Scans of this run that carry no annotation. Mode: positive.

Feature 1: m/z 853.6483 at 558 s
    352.1761 | 999
    334.1642 | 885
    306.1682 | 249
    353.1797 | 242
    335.1675 | 192
    853.6473 | 190
    350.1581 | 185
    288.1570 | 182
    316.1523 | 127
    519.3450 | 119

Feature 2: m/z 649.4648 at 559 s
    649.4631 | 999
    647.4469 | 269
    213.0755 | 267
    537.3397 | 233
    304.1533 | 96
    535.3156 | 70
    538.3382 | 69
    589.4331 | 67
    211.0590 | 65
    425.2112 | 59

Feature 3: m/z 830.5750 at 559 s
    830.5703 | 999
    770.5506 | 183
    334.1639 | 180
    352.1724 | 90
    771.5496 | 82
    658.4208 | 69
    828.5494 | 52
    288.1560 | 51
    335.1678 | 50
    316.1536 | 46

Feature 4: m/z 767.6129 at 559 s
    308.1482 | 999
    195.0026 | 488
    306.1344 | 222
    350.1956 | 210
    309.1526 | 203
    666.5312 | 188
    234.1459 | 165
    290.1419 | 147
    382.2213 | 141
    288.1204 | 128

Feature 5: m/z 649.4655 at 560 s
    649.4628 | 999
    213.0749 | 726
    647.4478 | 326
    589.4413 | 254
    537.3361 | 219
    535.3239 | 143
    477.3143 | 117
    195.0668 | 98
    423.1960 | 80
    214.0779 | 74

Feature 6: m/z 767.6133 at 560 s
    308.1478 | 999
    666.5273 | 415
    382.2234 | 345
    195.0011 | 289
    554.3980 | 227
    309.1526 | 200
    424.2677 | 181
    290.1379 | 174
    262.1422 | 138
    210.0781 | 130

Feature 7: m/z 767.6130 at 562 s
    308.1494 | 999
    195.0030 | 198
    309.1529 | 160
    666.5302 | 137
    306.1357 | 129
    424.2693 | 121
    290.1401 | 95
    262.1446 | 85
    326.1578 | 76
    280.1556 | 76

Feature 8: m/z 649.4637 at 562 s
    649.4665 | 999
    213.0758 | 798
    647.4492 | 635
    589.4401 | 254
    535.3302 | 200
    477.3219 | 188
    195.0649 | 145
    211.0615 | 134
    423.1985 | 131
    214.0787 | 116

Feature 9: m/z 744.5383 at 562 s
    744.5396 | 999
    684.5172 | 292
    308.1482 | 275
    572.3914 | 186
    742.5203 | 131
    685.5229 | 95
    632.4111 | 95
    460.2676 | 65
    195.0025 | 61
    309.1502 | 54

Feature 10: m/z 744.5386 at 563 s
    744.5392 | 999
    684.5182 | 260
    308.1511 | 210
    572.3910 | 151
    742.5214 | 84
    632.4128 | 77
    685.5221 | 69
    195.0014 | 68
    305.1707 | 58
    290.1372 | 57

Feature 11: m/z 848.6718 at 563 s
    389.2101 | 999
    317.2222 | 395
    350.1592 | 279
    407.2171 | 246
    361.2080 | 234
    390.2090 | 219
    848.6755 | 174
    315.2092 | 151
    332.1461 | 139
    344.2069 | 131

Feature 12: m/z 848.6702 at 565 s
    389.2061 | 999
    355.0682 | 244
    848.6695 | 212
    345.2217 | 196
    390.2041 | 168
    315.2040 | 167
    332.1449 | 166
    519.3378 | 158
    361.2104 | 132
    407.2144 | 131

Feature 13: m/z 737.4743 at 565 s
    737.4745 | 999
    308.1489 | 305
    575.4297 | 97
    280.1520 | 60
    326.1633 | 54
    262.1425 | 49
    290.1403 | 46
    306.1314 | 44
    309.1483 | 34
    234.1465 | 31

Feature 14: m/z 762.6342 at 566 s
    345.1805 | 999
    306.1362 | 387
    308.1483 | 371
    184.0757 | 228
    346.1828 | 190
    363.1964 | 171
    288.1259 | 133
    324.1453 | 121
    760.5200 | 111
    262.1390 | 103

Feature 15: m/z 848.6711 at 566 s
    355.0727 | 999
    389.2040 | 557
    299.0619 | 467
    223.0625 | 375
    359.0271 | 369
    356.0670 | 328
    519.3353 | 322
    285.0139 | 282
    429.0863 | 277
    350.1623 | 260

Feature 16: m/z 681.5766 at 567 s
    264.1226 | 999
    262.1063 | 594
    282.1316 | 395
    280.1187 | 349
    192.1363 | 248
    220.0966 | 193
    265.1245 | 188
    263.1085 | 127
    190.1243 | 110
    225.0743 | 92

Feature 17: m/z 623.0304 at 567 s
    623.0302 | 999
    540.0054 | 998
    477.9897 | 380
    558.0145 | 354
    475.9918 | 317
    393.9666 | 311
    455.9879 | 212
    415.9751 | 154
    541.0078 | 138
    331.9528 | 132

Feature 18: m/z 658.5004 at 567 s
    658.4998 | 999
    656.4842 | 470
    546.3739 | 266
    544.3586 | 186
    545.3629 | 92
    434.2516 | 90
    547.3825 | 79
    432.2354 | 66
    225.0766 | 54
    416.2423 | 29

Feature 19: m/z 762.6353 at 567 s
    345.1805 | 999
    363.1919 | 324
    346.1846 | 322
    184.0733 | 280
    306.1328 | 149
    762.6331 | 108
    289.1909 | 102
    364.1915 | 89
    317.1852 | 87
    177.0876 | 85

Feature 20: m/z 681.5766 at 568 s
    264.1226 | 999
    262.1072 | 551
    282.1342 | 337
    192.1368 | 241
    280.1178 | 214
    236.1274 | 160
    265.1243 | 146
    220.0957 | 114
    190.1221 | 113
    218.1167 | 84

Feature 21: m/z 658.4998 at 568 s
    658.5004 | 999
    546.3757 | 283
    656.4843 | 239
    547.3781 | 141
    544.3600 | 112
    434.2518 | 92
    432.2339 | 38
    545.3660 | 33
    435.2569 | 30
    416.2426 | 27

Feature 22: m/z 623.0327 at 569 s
    623.0327 | 999
    540.0066 | 990
    477.9885 | 349
    558.0181 | 268
    475.9916 | 247
    393.9696 | 239
    455.9861 | 192
    413.9722 | 163
    331.9517 | 145
    415.9749 | 141

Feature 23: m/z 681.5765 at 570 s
    264.1224 | 999
    282.1323 | 428
    192.1369 | 209
    190.1227 | 174
    265.1263 | 152
    236.1289 | 80
    262.1105 | 56
    218.1152 | 53
    168.1002 | 51
    283.1310 | 37

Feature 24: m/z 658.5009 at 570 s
    658.5005 | 999
    546.3756 | 277
    434.2499 | 96
    547.3785 | 77
    435.2580 | 29
    227.0905 | 29
    656.4858 | 26
    416.2396 | 24
    548.3777 | 16
    322.1241 | 13

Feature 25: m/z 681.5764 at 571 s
    264.1230 | 999
    282.1360 | 331
    192.1389 | 190
    190.1217 | 138
    236.1259 | 136
    283.1374 | 119
    265.1244 | 103
    168.1040 | 55
    282.2790 | 49
    218.1180 | 48

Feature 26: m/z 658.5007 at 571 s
    658.5002 | 999
    546.3754 | 346
    434.2505 | 105
    547.3783 | 97
    656.4822 | 74
    544.3604 | 62
    227.0887 | 56
    225.0742 | 49
    432.2311 | 41
    435.2519 | 35

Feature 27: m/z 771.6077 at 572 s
    666.5304 | 999
    228.0873 | 582
    667.5341 | 480
    195.0016 | 444
    554.4008 | 374
    182.0809 | 315
    424.2681 | 273
    442.2767 | 249
    340.2095 | 180
    312.2180 | 159

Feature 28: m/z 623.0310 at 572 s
    623.0333 | 999
    540.0068 | 919
    477.9862 | 607
    558.0186 | 357
    393.9714 | 292
    455.9882 | 273
    475.9896 | 246
    413.9771 | 219
    415.9697 | 201
    331.9546 | 197

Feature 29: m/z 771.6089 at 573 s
    666.5278 | 999
    195.0029 | 938
    228.0857 | 690
    667.5351 | 562
    182.0807 | 437
    554.4003 | 370
    211.0594 | 322
    340.2140 | 278
    312.2166 | 272
    358.2198 | 209

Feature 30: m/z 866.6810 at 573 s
    305.1475 | 999
    607.4311 | 864
    435.2837 | 736
    323.1609 | 624
    761.5985 | 557
    547.4072 | 491
    565.4214 | 430
    477.2942 | 406
    277.1532 | 338
    762.6057 | 284

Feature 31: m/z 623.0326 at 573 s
    540.0063 | 999
    623.0311 | 781
    558.0158 | 333
    477.9884 | 318
    393.9708 | 228
    455.9843 | 177
    475.9941 | 150
    415.9700 | 114
    541.0083 | 103
    413.9758 | 102

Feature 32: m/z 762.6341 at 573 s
    345.1798 | 999
    273.1938 | 309
    346.1813 | 247
    317.1858 | 246
    184.0744 | 242
    306.1319 | 180
    363.1857 | 164
    335.1964 | 110
    391.2624 | 108
    289.1909 | 99

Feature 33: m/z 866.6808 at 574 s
    435.2854 | 999
    305.1501 | 699
    607.4333 | 699
    323.1589 | 542
    547.4125 | 467
    565.4176 | 370
    761.6100 | 335
    417.2738 | 331
    277.1548 | 263
    453.2975 | 239

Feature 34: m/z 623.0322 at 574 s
    623.0325 | 999
    540.0049 | 973
    477.9869 | 421
    558.0209 | 370
    393.9717 | 285
    455.9870 | 235
    475.9950 | 213
    413.9761 | 186
    415.9716 | 146
    331.9580 | 134

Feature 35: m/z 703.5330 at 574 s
    177.0885 | 999
    265.1777 | 385
    337.2339 | 322
    193.1206 | 217
    266.1748 | 79
    425.3272 | 77
    353.2631 | 47
    178.0934 | 43
    338.2397 | 43
    209.1478 | 35

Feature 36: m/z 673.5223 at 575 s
    177.0882 | 999
    337.2339 | 365
    193.1193 | 337
    265.1768 | 216
    165.0902 | 156
    178.0894 | 90
    497.3783 | 68
    338.2340 | 65
    181.1213 | 41
    425.3229 | 40

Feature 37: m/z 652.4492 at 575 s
    495.2652 | 999
    551.3265 | 520
    439.2039 | 258
    496.2661 | 241
    607.3922 | 208
    552.3282 | 169
    383.1401 | 110
    440.2122 | 101
    608.3911 | 90
    650.4714 | 54

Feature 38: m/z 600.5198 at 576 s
    177.0887 | 999
    193.1206 | 292
    337.2374 | 130
    265.1723 | 109
    179.1057 | 87
    207.1759 | 86
    191.1101 | 83
    163.1494 | 81
    454.4835 | 80
    162.0944 | 73

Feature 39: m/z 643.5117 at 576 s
    177.0880 | 999
    193.1192 | 449
    337.2342 | 304
    497.3809 | 118
    178.0887 | 85
    338.2354 | 72
    194.1216 | 67
    498.3853 | 41
    179.1009 | 33
    353.2654 | 29

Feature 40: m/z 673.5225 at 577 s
    177.0875 | 999
    193.1190 | 377
    265.1764 | 363
    337.2318 | 315
    497.3872 | 95
    194.1237 | 88
    266.1783 | 64
    338.2391 | 64
    178.0916 | 57
    575.5010 | 44

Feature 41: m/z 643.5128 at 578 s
    177.0873 | 999
    193.1182 | 549
    337.2348 | 332
    497.3808 | 115
    178.0889 | 87
    194.1210 | 66
    353.2658 | 58
    338.2344 | 48
    179.1019 | 43
    265.1748 | 40

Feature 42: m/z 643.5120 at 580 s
    177.0880 | 999
    193.1188 | 443
    337.2359 | 287
    178.0885 | 106
    353.2698 | 76
    209.1507 | 63
    133.1024 | 60
    498.3947 | 58
    179.1082 | 54
    338.2358 | 53

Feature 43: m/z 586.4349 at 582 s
    474.3114 | 999
    418.2543 | 320
    530.3754 | 314
    475.3162 | 298
    531.3748 | 190
    586.4301 | 90
    419.2569 | 83
    362.1879 | 80
    306.1247 | 67
    156.1391 | 53

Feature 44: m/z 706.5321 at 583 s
    706.5258 | 999
    594.4008 | 323
    418.2617 | 235
    474.3121 | 229
    344.1806 | 209
    530.3756 | 207
    362.1988 | 186
    595.4064 | 171
    288.1308 | 165
    214.1223 | 146

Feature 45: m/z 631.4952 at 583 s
    474.3120 | 999
    530.3749 | 548
    475.3173 | 414
    586.4373 | 271
    531.3763 | 197
    418.2469 | 178
    587.4431 | 120
    476.3216 | 39
    419.2606 | 33
    362.1925 | 32

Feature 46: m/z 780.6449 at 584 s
    391.2562 | 999
    521.3940 | 348
    409.2696 | 230
    392.2599 | 214
    279.1321 | 210
    735.5807 | 190
    522.3918 | 131
    651.5267 | 125
    251.1352 | 103
    736.5873 | 91

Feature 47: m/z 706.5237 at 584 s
    706.5289 | 999
    594.4007 | 475
    362.1935 | 206
    604.4505 | 144
    548.3901 | 141
    551.3336 | 106
    124.0850 | 106
    550.4093 | 101
    306.1284 | 90
    595.3989 | 88

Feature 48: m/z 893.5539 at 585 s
    539.2405 | 999
    540.2433 | 417
    615.2563 | 211
    893.5497 | 111
    380.1709 | 86
    541.2485 | 84
    362.1598 | 76
    616.2606 | 60
    436.2326 | 55
    360.1414 | 31

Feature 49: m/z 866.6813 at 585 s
    593.2737 | 999
    533.2537 | 498
    592.2668 | 450
    594.2788 | 31
    435.2850 | 29
    761.5978 | 27
    607.4293 | 22

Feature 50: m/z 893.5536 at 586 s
    539.2398 | 999
    540.2426 | 345
    615.2556 | 185
    893.5514 | 142
    541.2433 | 81
    616.2552 | 57
    362.1609 | 55
    380.1680 | 54
    614.2498 | 36
    360.1435 | 31

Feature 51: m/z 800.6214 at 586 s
    285.0953 | 999
    267.0839 | 989
    265.0714 | 583
    221.0813 | 352
    283.0781 | 276
    286.1022 | 239
    249.0734 | 200
    268.0912 | 194
    239.0921 | 193
    175.0692 | 151

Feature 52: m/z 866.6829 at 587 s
    593.2750 | 999
    533.2528 | 510
    592.2664 | 498
    761.6009 | 41
    594.2814 | 29
    762.6051 | 22

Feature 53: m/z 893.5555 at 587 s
    539.2392 | 999
    540.2423 | 370
    615.2577 | 159
    893.5514 | 101
    362.1588 | 73
    380.1694 | 61
    616.2596 | 59
    541.2465 | 57
    583.2270 | 29
    614.2472 | 24

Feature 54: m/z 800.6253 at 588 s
    267.0856 | 999
    285.0993 | 637
    265.0716 | 429
    249.0755 | 404
    341.1609 | 270
    283.0803 | 243
    221.0818 | 189
    268.0896 | 181
    239.0894 | 176
    410.2583 | 173

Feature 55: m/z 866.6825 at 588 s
    593.2748 | 999
    592.2676 | 473
    533.2540 | 467
    761.6031 | 54
    762.6032 | 27
    594.2779 | 24

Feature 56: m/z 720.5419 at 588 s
    720.5397 | 999
    608.4164 | 707
    436.2677 | 322
    278.1401 | 309
    496.2868 | 297
    609.4181 | 231
    548.4004 | 186
    497.2923 | 164
    452.2919 | 162
    324.1406 | 104

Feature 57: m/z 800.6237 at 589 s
    267.0858 | 999
    285.0977 | 526
    265.0680 | 474
    249.0802 | 252
    283.0776 | 249
    341.1620 | 223
    221.0801 | 139
    286.1064 | 117
    307.0792 | 116
    410.2516 | 105

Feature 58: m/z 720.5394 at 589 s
    720.5461 | 999
    608.4107 | 692
    496.2903 | 484
    609.4144 | 378
    278.1367 | 178
    216.1344 | 155
    390.2646 | 121
    436.2723 | 108
    324.1447 | 100
    232.1357 | 98

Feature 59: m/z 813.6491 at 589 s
    480.3303 | 999
    350.1949 | 842
    554.3998 | 834
    424.2650 | 455
    368.2071 | 321
    481.3351 | 310
    238.0726 | 246
    396.2684 | 237
    442.2733 | 198
    210.0755 | 169

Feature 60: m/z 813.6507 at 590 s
    424.2690 | 999
    350.1936 | 916
    480.3292 | 871
    554.4062 | 699
    368.2054 | 426
    481.3333 | 332
    238.0688 | 294
    610.4645 | 253
    396.2736 | 249
    555.4033 | 239

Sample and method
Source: Atta texana
Acquired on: maXis
This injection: extract: dichloromethane-methanol (2:1); material: fungus garden; setting: fungus garden layer A; method: C18 reversed phase LC, maXis Q-TOF, ESI positive
Dataset: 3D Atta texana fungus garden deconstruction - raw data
